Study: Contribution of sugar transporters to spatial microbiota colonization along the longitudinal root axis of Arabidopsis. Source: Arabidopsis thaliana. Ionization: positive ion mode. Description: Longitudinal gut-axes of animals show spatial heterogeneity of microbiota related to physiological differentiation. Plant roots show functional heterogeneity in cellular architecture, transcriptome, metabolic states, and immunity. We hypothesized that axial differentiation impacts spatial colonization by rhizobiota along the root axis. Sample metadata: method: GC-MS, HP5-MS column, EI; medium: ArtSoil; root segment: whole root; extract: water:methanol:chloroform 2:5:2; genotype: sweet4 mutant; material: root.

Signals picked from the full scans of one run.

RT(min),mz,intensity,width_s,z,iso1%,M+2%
17.05,107.1,6.0e3,2,-,-,-
17.05,113.0,4.5e3,2,-,-,-
17.05,139.1,4.0e3,2,-,-,-
17.05,189.1,3.8e3,2,-,-,-
17.05,110.1,3.7e3,2,-,-,-
17.05,140.1,2.9e3,2,-,-,-
17.05,312.2,2.6e3,2,-,-,-
17.05,237.2,2.6e3,1,-,-,-
17.05,90.0,2.3e3,2,-,-,-
17.06,171.1,2.0e4,2,1,17,-
17.06,67.1,2.0e4,2,-,-,-
17.06,84.1,1.4e4,2,-,-,-
17.06,72.1,1.4e4,2,-,-,-
17.06,85.1,1.4e4,2,-,-,-
17.06,215.1,1.4e4,1,1,26,-
17.06,241.1,1.3e4,2,-,-,-
17.06,109.1,1.3e4,2,-,-,-
17.06,105.0,1.3e4,2,1,16,-
17.06,61.0,1.2e4,2,1,8,8
17.06,121.1,7.3e3,2,-,-,-
17.06,355.3,6.8e3,1,-,-,-
17.06,285.2,6.6e3,2,1,33,-
17.06,223.2,6.4e3,2,-,-,-
17.06,283.2,6.2e3,2,1,26,-
17.06,123.1,5.3e3,2,-,-,-
17.06,269.2,5.1e3,2,-,-,-
17.06,91.0,4.5e3,2,-,-,-
17.06,87.0,4.3e3,2,-,-,-
17.06,339.3,4.3e3,2,-,-,-
17.06,210.2,4.1e3,2,-,-,-
17.06,86.0,4.0e3,2,-,-,-
17.06,168.1,3.7e3,2,-,-,-
17.06,167.1,2.9e3,2,-,-,-
17.06,163.1,2.5e3,2,-,-,-
17.06,137.1,2.5e3,2,-,-,-
17.06,88.0,2.4e3,2,-,-,-
17.06,273.1,2.4e3,2,-,-,-
17.06,200.1,2.4e3,2,-,-,-
17.06,327.2,1.2e4,2,1,29,-
17.07,291.1,3.2e3,3,-,-,-
17.09,255.1,2.0e4,2,1,28,-
17.09,271.1,1.6e4,2,-,-,-
17.09,318.1,1.4e4,2,-,-,-
17.09,305.1,1.0e4,2,-,-,-
17.09,181.0,8.0e3,2,-,-,-
17.09,387.1,7.9e3,2,1,39,-
17.09,373.1,7.8e3,2,1,39,27
17.09,433.2,7.1e3,2,1,43,27
17.09,308.0,6.6e3,2,1,27,13
17.09,319.1,5.4e3,2,-,-,-
17.09,272.1,5.2e3,2,-,-,-
17.09,153.0,4.2e3,3,-,-,-
17.09,221.0,4.1e3,3,-,-,-
17.09,281.0,4.0e3,3,-,-,-
17.09,231.1,4.0e3,3,-,-,-
17.09,190.1,3.7e3,3,-,-,-
17.09,197.0,3.1e3,3,-,-,-
17.09,226.1,3.1e3,3,-,-,-
17.09,267.0,2.5e3,2,-,-,-
17.09,254.0,2.4e3,3,-,-,-
17.10,422.1,2.1e4,2,1,40,21
17.10,398.1,2.1e4,2,1,30,14
17.10,217.1,1.8e4,3,-,-,-
17.10,369.1,1.7e4,2,-,-,-
17.10,344.2,1.6e4,2,-,-,-
17.10,270.1,1.4e4,2,-,-,-
17.10,230.1,1.2e4,3,-,-,-
17.10,345.1,1.2e4,2,-,-,-
17.10,239.0,1.1e4,2,1,25,-
17.10,407.1,9.0e3,2,1,36,26
17.10,394.1,9.0e3,2,-,-,-
17.10,370.1,8.7e3,2,-,-,-
17.10,225.0,7.6e3,2,-,-,-
17.10,497.2,7.0e3,2,1,44,28
17.10,169.0,6.4e3,3,-,-,-
17.10,389.1,6.3e3,2,1,30,-
17.10,245.1,6.0e3,3,-,-,-
17.10,432.2,5.9e3,2,-,-,-
17.10,306.1,5.2e3,2,-,-,-
17.10,142.1,5.2e3,3,-,-,-
17.10,383.1,5.1e3,2,1,34,25
17.10,280.1,4.2e3,2,-,-,-
17.10,395.1,3.9e3,2,-,-,-
17.10,371.1,3.7e3,2,-,-,-
17.10,331.1,3.7e3,4,-,-,-
17.10,381.1,3.6e3,2,1,32,-
17.10,469.1,3.0e3,2,-,-,-
17.10,209.0,2.9e3,4,-,-,-
17.10,332.1,2.9e3,3,-,-,-
17.10,307.1,2.6e3,2,-,-,-
17.10,151.0,2.2e3,3,-,-,-
17.10,587.3,1.8e4,2,1,43,29
17.10,204.1,1.3e4,3,-,-,-
17.10,205.0,4.7e3,4,-,-,-
17.10,367.1,4.4e3,2,1,35,-
17.10,333.1,2.9e3,3,-,-,-
17.10,360.1,2.2e3,2,-,-,-
17.10,206.0,2.2e3,3,-,-,-
17.11,112.0,2.7e3,2,-,-,-
17.12,232.1,3.9e3,2,-,-,-
17.12,72.1,3.9e3,2,-,-,-
17.12,170.0,2.7e3,4,-,-,-
17.12,100.0,1.3e4,2,-,-,-
17.12,244.1,1.1e4,3,-,-,-
17.12,115.1,1.1e4,2,-,-,-
17.12,210.0,8.8e3,2,-,-,-
17.12,274.1,7.9e3,2,1,31,21
17.12,139.0,4.9e3,2,-,-,-
17.12,126.0,4.4e3,4,-,-,-
17.12,253.0,4.4e3,3,-,-,-
17.12,141.0,3.9e3,3,-,-,-
17.12,102.0,3.4e3,2,-,-,-
17.12,347.1,3.2e3,2,-,-,-
17.12,144.0,2.8e3,3,-,-,-
17.12,167.0,2.7e3,3,-,-,-
17.12,311.1,2.2e3,2,-,-,-
17.12,218.1,1.2e4,2,1,27,12
17.12,155.0,9.8e3,2,-,-,-
17.12,297.1,9.2e3,2,1,32,-
17.12,516.3,9.0e3,1,1,43,25
17.12,259.1,8.9e3,2,1,26,11
17.12,324.1,8.9e3,2,-,-,-
17.12,216.1,7.4e3,2,-,-,-
17.12,488.3,7.1e3,1,1,46,22
17.12,154.0,6.4e3,2,-,-,-
17.12,426.2,6.0e3,2,1,41,23
17.12,116.0,5.3e3,2,-,-,-
17.12,188.0,5.2e3,2,-,-,-
17.12,346.1,5.1e3,3,-,-,-
17.12,114.1,4.6e3,2,-,-,-
17.12,531.3,4.3e3,1,1,51,23
17.12,182.0,3.6e3,3,-,-,-
17.12,195.0,3.5e3,3,-,-,-
17.12,93.0,3.3e3,2,-,-,-
17.12,172.0,3.3e3,2,-,-,-
17.12,140.0,3.0e3,2,-,-,-
17.12,252.1,2.7e3,2,-,-,-
17.12,174.0,2.5e3,2,-,-,-
17.12,284.1,2.2e3,2,-,-,-
17.13,258.1,4.2e3,2,-,-,-
17.13,179.0,3.3e3,3,-,-,-
17.16,337.0,2.3e3,2,-,-,-
17.19,235.1,4.3e3,2,1,27,17
17.19,221.1,4.0e3,3,-,-,-
17.19,306.1,2.7e3,2,-,-,-
17.19,89.0,2.5e3,3,-,-,-
17.19,262.1,2.4e3,2,-,-,-
17.19,177.0,2.2e3,2,-,-,-
17.20,335.1,1.1e4,2,1,28,-
17.20,189.0,5.8e3,2,-,-,-
17.20,305.1,5.6e3,2,-,-,-
17.20,365.2,5.1e3,2,1,37,23
17.20,393.1,5.0e3,2,-,-,-
17.20,173.0,4.6e3,2,-,-,-
17.20,395.2,4.1e3,2,1,43,16
17.20,202.0,2.3e3,2,-,-,-
17.20,172.1,1.0e4,2,-,-,-
17.20,394.2,9.0e3,2,-,-,-
17.20,364.2,5.1e3,2,-,-,-
17.20,277.1,3.4e3,2,-,-,-
17.21,233.0,2.7e3,2,-,-,-
17.21,81.0,5.3e3,2,-,-,-
17.21,331.1,3.4e3,2,-,-,-
17.26,253.0,4.2e3,2,-,-,-
17.29,326.9,5.7e3,2,1,31,24
17.29,460.9,2.3e3,1,-,-,-
17.29,431.1,2.0e4,2,1,30,12
17.29,341.0,1.5e4,2,1,35,26
17.29,295.1,1.4e4,2,1,30,21
17.29,401.0,8.4e3,2,1,34,25
17.29,415.1,8.4e3,2,1,34,25
17.29,267.0,7.3e3,2,-,-,-
17.29,503.1,5.5e3,2,1,42,-
17.29,325.0,5.0e3,2,1,31,-
17.29,369.1,4.2e3,2,1,37,-
17.29,205.0,3.9e3,2,-,-,-
17.29,265.0,3.7e3,2,-,-,-
17.29,279.0,3.1e3,1,-,-,-
17.29,399.0,2.7e3,2,1,36,-
17.29,339.0,2.5e3,2,-,-,-
17.29,267.9,2.3e3,2,-,-,-
17.30,489.1,2.9e3,1,1,45,-
17.30,145.0,2.6e3,3,-,-,-
17.30,535.0,2.3e3,2,1,45,-
17.31,144.1,2.5e3,2,-,-,-
17.32,70.1,4.0e3,2,-,-,-
17.33,152.1,3.5e3,2,-,-,-
17.33,284.2,8.3e3,2,1,20,-
17.37,243.0,2.2e3,2,-,-,-
17.37,169.0,2.6e3,2,-,-,-
17.38,361.2,7.9e3,2,1,33,18
17.38,331.1,5.6e3,2,-,-,-
17.39,368.1,3.4e3,2,-,-,-
17.39,161.0,3.0e3,2,1,18,-
17.39,116.0,4.3e3,2,-,-,-
17.39,101.0,2.3e3,2,-,-,-
17.39,117.0,9.3e3,2,1,15,-
17.55,393.1,3.0e3,2,1,38,-
17.57,98.0,4.4e3,2,-,-,-
17.61,319.1,6.2e3,3,-,-,-
